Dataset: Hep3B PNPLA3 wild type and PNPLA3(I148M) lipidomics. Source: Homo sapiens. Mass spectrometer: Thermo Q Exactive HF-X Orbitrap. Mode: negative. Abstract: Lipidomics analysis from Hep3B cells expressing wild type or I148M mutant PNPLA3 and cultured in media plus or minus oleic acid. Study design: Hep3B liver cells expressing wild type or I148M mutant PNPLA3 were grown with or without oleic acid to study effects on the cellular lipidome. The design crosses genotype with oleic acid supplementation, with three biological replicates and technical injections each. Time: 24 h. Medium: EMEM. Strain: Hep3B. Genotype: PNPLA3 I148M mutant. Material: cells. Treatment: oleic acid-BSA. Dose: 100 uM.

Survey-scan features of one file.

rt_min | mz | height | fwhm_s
14.55 | 888.572 | 2.0e5 | 4
14.55 | 963.568 | 1.4e5 | 13
14.55 | 916.571 | 1.3e5 | 24
14.55 | 832.533 | 1.3e5 | 7
14.56 | 829.598 | 8.9e4 | 9
14.56 | 832.164 | 8.8e4 | 5
14.58 | 1148.769 | 1.2e5 | 6
14.58 | 214.411 | 9.0e4 | 6
14.58 | 882.537 | 8.6e4 | 3
14.58 | 800.616 | 8.0e4 | 13
14.58 | 1689.209 | 5.7e4 | 4
14.58 | 1056.569 | 5.1e4 | 12
14.58 | 984.558 | 4.6e4 | 15
14.58 | 474.286 | 3.8e4 | 14
14.59 | 777.551 | 7.8e4 | 6
14.59 | 850.599 | 5.3e4 | 12
14.59 | 1099.543 | 5.1e4 | 13
14.59 | 359.071 | 4.2e4 | 37
14.60 | 846.600 | 2.9e5 | 6
14.60 | 902.602 | 2.6e5 | 30
14.60 | 995.601 | 9.4e4 | 21
14.60 | 840.614 | 6.6e4 | 11
14.60 | 970.589 | 5.8e4 | 16
14.60 | 229.144 | 5.1e4 | 10
14.60 | 884.565 | 4.0e4 | 16
14.62 | 688.588 | 1.1e5 | 8
14.62 | 1030.553 | 1.1e5 | 12
14.62 | 868.607 | 7.3e4 | 11
14.62 | 898.580 | 6.9e4 | 23
14.62 | 906.546 | 6.8e4 | 11
14.62 | 786.529 | 6.6e4 | 24
14.62 | 985.565 | 6.0e4 | 11
14.62 | 1062.584 | 5.9e4 | 18
14.64 | 917.575 | 6.5e4 | 13
14.64 | 824.581 | 5.2e4 | 11
14.65 | 1036.570 | 1.4e5 | 19
14.65 | 699.497 | 9.5e4 | 38
14.65 | 810.528 | 5.8e4 | 51
14.65 | 779.563 | 5.5e4 | 14
14.66 | 764.559 | 1.9e5 | 7
14.66 | 1063.588 | 4.0e4 | 6
14.66 | 834.051 | 3.6e4 | 12
14.68 | 862.559 | 2.6e5 | 6
14.68 | 715.612 | 6.5e4 | 16
14.69 | 1164.762 | 2.0e5 | 8
14.69 | 826.640 | 1.9e5 | 8
14.69 | 769.622 | 1.2e5 | 13
14.69 | 736.577 | 8.6e4 | 13
14.69 | 1104.556 | 6.6e4 | 18
14.69 | 1178.778 | 5.7e4 | 6
14.69 | 708.615 | 5.0e4 | 3
14.69 | 1130.570 | 3.9e4 | 7
14.71 | 897.632 | 2.0e5 | 18
14.71 | 1397.851 | 7.9e4 | 6
14.71 | 932.561 | 6.9e4 | 6
14.71 | 1037.574 | 6.1e4 | 21
14.71 | 892.607 | 5.2e4 | 9
14.71 | 650.573 | 4.6e4 | 7
14.71 | 852.658 | 4.2e4 | 4
14.72 | 803.564 | 7.6e4 | 26
14.72 | 668.584 | 6.5e4 | 4
14.72 | 930.546 | 5.6e4 | 9
14.72 | 965.619 | 5.0e4 | 16
14.72 | 924.527 | 4.1e4 | 4
14.74 | 1309.833 | 1.0e5 | 8
14.74 | 737.579 | 6.2e4 | 14
14.74 | 1324.328 | 4.0e4 | 5
14.75 | 1423.828 | 2.0e5 | 7
14.75 | 1398.855 | 6.0e4 | 8
14.75 | 1407.871 | 5.1e4 | 6
14.75 | 223.028 | 4.8e4 | 5
14.75 | 716.523 | 4.1e4 | 17
14.75 | 1391.315 | 3.8e4 | 7
14.75 | 1321.327 | 3.7e4 | 7
14.77 | 624.557 | 1.5e5 | 10
14.77 | 766.539 | 7.5e4 | 26
14.77 | 1322.328 | 4.9e4 | 8
14.77 | 1508.918 | 4.4e4 | 6
14.78 | 1032.721 | 1.6e5 | 7
14.78 | 1249.816 | 4.1e4 | 6
14.80 | 275.076 | 3.6e4 | 26
14.81 | 882.624 | 1.6e5 | 22
14.81 | 732.555 | 1.4e5 | 19
14.81 | 692.545 | 1.4e5 | 12
14.81 | 612.558 | 9.0e4 | 7
14.81 | 680.545 | 6.3e4 | 6
14.83 | 884.639 | 3.3e5 | 25
14.83 | 329.033 | 1.5e5 | 12
14.83 | 876.623 | 3.9e4 | 5
14.86 | 212.964 | 3.8e4 | 25
14.87 | 300.096 | 1.1e5 | 32
14.89 | 1152.763 | 3.8e4 | 5
14.90 | 762.601 | 1.9e5 | 33
14.90 | 1219.804 | 1.6e5 | 7
14.90 | 778.575 | 1.5e5 | 7
14.90 | 1173.801 | 8.3e4 | 9
14.90 | 650.517 | 6.4e4 | 22
14.90 | 218.877 | 5.7e4 | 13
14.90 | 595.325 | 4.6e4 | 16
14.90 | 202.939 | 4.6e4 | 11
14.90 | 749.603 | 3.8e4 | 18
14.90 | 753.574 | 3.7e4 | 13
14.92 | 811.582 | 1.1e5 | 23
14.92 | 216.879 | 8.5e4 | 14
14.92 | 629.443 | 6.0e4 | 21
14.92 | 809.593 | 4.6e4 | 10
14.92 | 230.931 | 4.1e4 | 26
14.92 | 530.309 | 4.0e4 | 9
14.93 | 1095.854 | 2.6e5 | 8
14.93 | 1168.751 | 2.1e5 | 7
14.93 | 777.635 | 1.9e5 | 32
14.93 | 676.589 | 1.7e5 | 6
14.93 | 769.572 | 1.4e5 | 34
14.93 | 407.169 | 9.2e4 | 13
14.93 | 859.588 | 8.8e4 | 13
14.93 | 1308.735 | 8.2e4 | 7
14.93 | 829.597 | 7.7e4 | 10
14.93 | 1075.885 | 6.9e4 | 6
14.93 | 1330.721 | 5.2e4 | 6
14.93 | 1236.736 | 4.7e4 | 6
14.95 | 1314.752 | 2.4e5 | 7
14.95 | 649.514 | 1.3e5 | 26
14.95 | 222.878 | 1.2e5 | 23
14.95 | 220.877 | 8.6e4 | 16
14.95 | 219.878 | 8.0e4 | 18
14.95 | 1262.737 | 7.9e4 | 7
14.95 | 221.878 | 6.0e4 | 14
14.95 | 685.506 | 4.8e4 | 18
14.95 | 839.617 | 4.1e4 | 20
14.97 | 1382.740 | 8.9e4 | 7
14.97 | 1006.705 | 7.8e4 | 7
14.97 | 214.405 | 6.7e4 | 15
14.97 | 224.880 | 5.9e4 | 19
14.97 | 866.589 | 5.1e4 | 13
14.98 | 875.686 | 1.2e5 | 14
14.98 | 752.560 | 4.8e4 | 6
14.99 | 805.644 | 1.8e5 | 17
14.99 | 872.684 | 1.2e5 | 7
14.99 | 840.658 | 1.0e5 | 7
14.99 | 782.571 | 5.3e4 | 8
15.02 | 821.612 | 4.6e4 | 13
15.02 | 741.569 | 3.9e4 | 16
15.04 | 1482.903 | 1.3e5 | 6
15.04 | 783.638 | 7.7e4 | 16
15.04 | 873.686 | 7.2e4 | 5
15.04 | 867.633 | 4.0e4 | 15
15.06 | 1381.857 | 3.5e5 | 7
15.06 | 912.651 | 1.0e5 | 19
15.07 | 1449.845 | 7.4e4 | 7
15.07 | 1161.735 | 7.3e4 | 13
15.07 | 870.564 | 7.0e4 | 8
15.10 | 751.515 | 6.8e4 | 5
15.12 | 794.615 | 8.7e4 | 4
15.12 | 650.573 | 7.6e4 | 13
15.12 | 979.635 | 6.6e4 | 14
15.12 | 784.645 | 3.7e4 | 11
15.13 | 1194.775 | 1.8e5 | 7
15.13 | 726.624 | 7.5e4 | 4
15.13 | 1193.789 | 5.5e4 | 11
15.13 | 1279.825 | 5.4e4 | 6
15.13 | 681.617 | 5.0e4 | 14
15.13 | 312.172 | 4.5e4 | 68
15.13 | 913.655 | 3.9e4 | 15
15.13 | 1169.753 | 3.8e4 | 7
15.15 | 1288.737 | 1.8e5 | 6
15.15 | 911.648 | 1.7e5 | 20
15.15 | 1356.723 | 6.9e4 | 6
15.15 | 613.505 | 5.8e4 | 4
15.15 | 1272.773 | 5.6e4 | 5
15.15 | 1236.721 | 5.5e4 | 6
15.15 | 629.492 | 5.2e4 | 4
15.15 | 462.322 | 5.2e4 | 14
15.16 | 1106.755 | 3.0e5 | 7
15.16 | 683.528 | 2.5e5 | 7
15.16 | 1204.793 | 2.4e5 | 6
15.16 | 1142.734 | 1.3e5 | 7
15.16 | 411.384 | 1.2e5 | 11
15.16 | 214.406 | 7.4e4 | 18
15.16 | 582.530 | 6.5e4 | 13
15.16 | 852.575 | 6.5e4 | 13
15.16 | 311.223 | 6.0e4 | 11
15.16 | 1282.719 | 5.8e4 | 5
15.16 | 739.554 | 5.2e4 | 4
15.16 | 369.337 | 4.8e4 | 11
15.16 | 269.212 | 4.7e4 | 15
15.16 | 398.372 | 4.2e4 | 12
15.16 | 243.160 | 4.1e4 | 18
15.16 | 229.180 | 3.8e4 | 7
15.16 | 285.243 | 3.8e4 | 15
15.16 | 479.447 | 3.7e4 | 10
15.18 | 482.466 | 2.0e5 | 12
15.18 | 1260.058 | 1.7e5 | 5
15.18 | 496.482 | 1.5e5 | 11
15.18 | 754.576 | 1.4e5 | 10
15.18 | 692.584 | 1.1e5 | 6
15.18 | 715.551 | 1.0e5 | 5
15.18 | 538.528 | 7.5e4 | 10
15.18 | 571.476 | 6.7e4 | 10
15.18 | 313.238 | 6.6e4 | 15
15.18 | 493.463 | 5.4e4 | 10
15.18 | 1289.057 | 5.2e4 | 4
15.18 | 248.941 | 5.1e4 | 12
15.18 | 497.458 | 4.9e4 | 16
15.18 | 309.171 | 4.4e4 | 11
15.18 | 521.494 | 4.2e4 | 11
15.18 | 243.196 | 4.1e4 | 10
15.18 | 814.642 | 4.1e4 | 9
15.18 | 543.499 | 3.9e4 | 8
15.19 | 232.986 | 3.4e5 | 11
15.19 | 304.914 | 1.7e5 | 9
15.19 | 511.473 | 9.3e4 | 12
15.19 | 297.153 | 7.7e4 | 273
15.19 | 582.881 | 7.5e4 | 10
15.19 | 239.092 | 6.5e4 | 27
15.19 | 400.909 | 6.5e4 | 8
15.19 | 468.897 | 4.6e4 | 10
15.19 | 536.884 | 4.5e4 | 12
15.19 | 414.889 | 4.2e4 | 5
15.19 | 607.604 | 4.1e4 | 8
15.19 | 650.868 | 4.0e4 | 12
15.21 | 655.508 | 3.2e5 | 6
15.21 | 228.905 | 2.7e5 | 35
15.21 | 226.965 | 2.6e5 | 10
15.21 | 523.509 | 2.3e5 | 10
15.21 | 212.910 | 1.7e5 | 44
15.21 | 294.953 | 1.6e5 | 8
15.21 | 682.528 | 1.4e5 | 8
15.21 | 765.569 | 1.2e5 | 6
15.21 | 555.499 | 1.2e5 | 14
15.21 | 283.264 | 1.1e5 | 8
15.21 | 395.389 | 1.1e5 | 7
15.21 | 300.974 | 1.0e5 | 8
15.21 | 332.922 | 8.8e4 | 6
15.21 | 336.942 | 8.4e4 | 7
15.21 | 271.228 | 7.8e4 | 12
15.21 | 846.669 | 7.3e4 | 16
15.21 | 513.451 | 7.2e4 | 12
15.21 | 281.249 | 7.1e4 | 9
15.21 | 299.259 | 7.1e4 | 11
15.21 | 455.411 | 6.8e4 | 11
15.21 | 394.892 | 6.3e4 | 7
15.21 | 267.010 | 5.9e4 | 11
15.21 | 773.642 | 5.8e4 | 9
15.21 | 383.353 | 5.7e4 | 12
15.21 | 398.912 | 5.4e4 | 6
15.21 | 212.881 | 5.3e4 | 10
15.21 | 685.589 | 5.2e4 | 12
15.21 | 795.412 | 5.1e4 | 6
15.21 | 210.884 | 5.0e4 | 12
15.21 | 348.954 | 4.9e4 | 33
15.21 | 283.191 | 4.9e4 | 12
15.21 | 530.867 | 4.8e4 | 6
15.21 | 285.909 | 4.6e4 | 7
15.21 | 556.881 | 4.6e4 | 14
15.21 | 424.911 | 4.5e4 | 8
15.21 | 1184.788 | 4.3e4 | 8
15.21 | 550.864 | 4.2e4 | 10
15.21 | 217.112 | 4.1e4 | 9
15.21 | 482.877 | 4.1e4 | 8
15.21 | 409.405 | 3.9e4 | 8
15.21 | 257.212 | 3.7e4 | 14
15.22 | 509.494 | 3.2e5 | 10
15.22 | 481.332 | 3.0e5 | 11
15.22 | 439.415 | 2.9e5 | 10
15.22 | 702.545 | 2.7e5 | 8
15.22 | 264.934 | 2.7e5 | 10
15.22 | 701.584 | 2.5e5 | 10
15.22 | 446.906 | 2.4e5 | 9
15.22 | 527.467 | 2.1e5 | 13
15.22 | 311.169 | 2.0e5 | 346
15.22 | 452.923 | 2.0e5 | 9
15.22 | 236.105 | 1.9e5 | 10
15.22 | 425.400 | 1.8e5 | 11
15.22 | 708.547 | 1.7e5 | 5
15.22 | 520.910 | 1.7e5 | 11
15.22 | 537.525 | 1.7e5 | 10
15.22 | 743.595 | 1.6e5 | 10
15.22 | 362.941 | 1.6e5 | 8
15.22 | 514.893 | 1.5e5 | 9
15.22 | 277.145 | 1.4e5 | 9
15.22 | 397.369 | 1.4e5 | 10
15.22 | 473.282 | 1.3e5 | 15
15.22 | 551.541 | 1.3e5 | 10
15.22 | 1314.065 | 1.2e5 | 6
15.22 | 565.556 | 1.1e5 | 8
15.22 | 440.889 | 1.1e5 | 5
15.22 | 221.154 | 1.0e5 | 13
15.22 | 372.901 | 9.8e4 | 7
15.22 | 1395.872 | 9.3e4 | 6
15.22 | 204.970 | 9.1e4 | 7
15.22 | 483.442 | 8.5e4 | 15
15.22 | 733.524 | 8.2e4 | 6
15.22 | 611.562 | 7.8e4 | 14
15.22 | 508.876 | 7.5e4 | 5
15.22 | 539.505 | 7.3e4 | 11
15.22 | 579.572 | 7.1e4 | 11
15.22 | 1340.067 | 7.0e4 | 5
15.22 | 727.599 | 6.9e4 | 10
15.22 | 297.243 | 6.8e4 | 13
15.22 | 757.647 | 6.7e4 | 9
15.22 | 250.109 | 6.7e4 | 8
15.22 | 485.420 | 6.7e4 | 14
15.22 | 906.634 | 6.2e4 | 5
15.22 | 1007.897 | 6.1e4 | 11
15.22 | 247.819 | 5.9e4 | 10
15.22 | 315.254 | 5.7e4 | 14
15.22 | 306.919 | 5.4e4 | 9
15.22 | 334.997 | 5.4e4 | 7
15.22 | 255.233 | 5.2e4 | 10
15.22 | 329.233 | 5.0e4 | 13
15.22 | 761.606 | 5.0e4 | 9
15.22 | 462.880 | 5.0e4 | 8
15.22 | 465.431 | 4.9e4 | 11
15.22 | 238.932 | 4.9e4 | 12
15.22 | 471.404 | 4.6e4 | 10
15.22 | 527.338 | 4.5e4 | 11
15.22 | 402.985 | 4.5e4 | 7
15.22 | 268.954 | 4.4e4 | 6
15.22 | 595.567 | 4.2e4 | 9
15.22 | 576.864 | 4.2e4 | 10
15.22 | 265.148 | 4.1e4 | 32
15.22 | 667.514 | 4.0e4 | 18
15.22 | 423.421 | 3.9e4 | 5
15.22 | 420.906 | 3.8e4 | 7
15.22 | 723.626 | 3.7e4 | 11
15.22 | 567.536 | 3.6e4 | 17
15.22 | 466.900 | 3.6e4 | 7
15.24 | 499.435 | 1.6e5 | 13
15.24 | 848.621 | 1.5e5 | 10
15.24 | 368.961 | 1.5e5 | 9
15.24 | 203.060 | 9.4e4 | 102
15.24 | 288.936 | 9.2e4 | 15
15.24 | 864.575 | 9.0e4 | 9
15.24 | 583.530 | 8.3e4 | 13
15.24 | 404.929 | 7.3e4 | 10
15.24 | 409.311 | 6.9e4 | 12
15.24 | 541.483 | 5.8e4 | 11
15.24 | 285.207 | 5.5e4 | 12
15.24 | 588.898 | 5.2e4 | 13
15.24 | 430.929 | 4.8e4 | 15
15.24 | 483.469 | 4.7e4 | 11
15.24 | 593.588 | 4.6e4 | 11
15.24 | 457.388 | 4.3e4 | 13
15.24 | 274.977 | 4.1e4 | 26
15.24 | 326.187 | 4.0e4 | 31
15.24 | 932.562 | 3.9e4 | 6
15.24 | 498.153 | 3.6e4 | 57
15.25 | 1016.725 | 2.7e5 | 7
15.25 | 1084.713 | 4.8e4 | 14
15.25 | 303.913 | 3.7e4 | 19
15.27 | 596.562 | 1.7e5 | 7
15.27 | 1357.857 | 4.2e4 | 7
15.28 | 826.559 | 1.2e5 | 11
15.28 | 777.532 | 7.2e4 | 10
15.28 | 894.546 | 4.5e4 | 10
15.30 | 796.548 | 8.5e4 | 8
15.30 | 820.607 | 7.2e4 | 33
15.30 | 1208.788 | 6.0e4 | 6
15.31 | 890.588 | 1.0e5 | 8
15.31 | 1068.688 | 3.7e4 | 4
15.31 | 1358.858 | 3.6e4 | 5
15.33 | 870.671 | 1.7e5 | 8
15.33 | 1187.751 | 1.1e5 | 12
15.33 | 869.679 | 9.8e4 | 21
15.33 | 664.550 | 6.4e4 | 5
15.33 | 824.662 | 4.3e4 | 4
15.34 | 1032.720 | 1.6e5 | 6
15.36 | 872.638 | 9.8e4 | 23
15.36 | 820.590 | 7.5e4 | 4
15.36 | 767.544 | 3.8e4 | 9
15.38 | 1466.910 | 2.0e5 | 7
15.38 | 210.969 | 3.7e4 | 22
15.41 | 886.638 | 4.6e4 | 22
15.42 | 860.590 | 8.1e4 | 25
15.42 | 821.611 | 4.2e4 | 19
15.44 | 715.614 | 6.0e4 | 22
15.46 | 1246.764 | 1.4e5 | 8
15.46 | 914.551 | 6.3e4 | 8
15.46 | 648.594 | 4.3e4 | 6
15.46 | 908.535 | 4.1e4 | 6
15.47 | 990.710 | 2.0e5 | 8
15.47 | 846.564 | 1.4e5 | 8
15.47 | 764.605 | 6.8e4 | 9
15.47 | 221.878 | 5.4e4 | 25
15.47 | 1132.774 | 4.8e4 | 6
15.47 | 658.478 | 3.8e4 | 21
15.47 | 275.076 | 3.6e4 | 23
15.49 | 808.587 | 2.1e5 | 7
15.49 | 654.560 | 1.4e5 | 9
15.49 | 681.580 | 1.2e5 | 8
15.49 | 840.659 | 4.5e4 | 7
15.50 | 1263.830 | 1.2e5 | 7
15.50 | 816.612 | 1.2e5 | 31
15.50 | 1437.844 | 1.2e5 | 7
15.50 | 618.583 | 8.4e4 | 7
15.50 | 839.619 | 4.5e4 | 22
15.50 | 982.539 | 4.3e4 | 8
15.50 | 1323.853 | 3.6e4 | 10
15.52 | 678.604 | 3.6e5 | 6
15.52 | 910.655 | 1.0e5 | 26
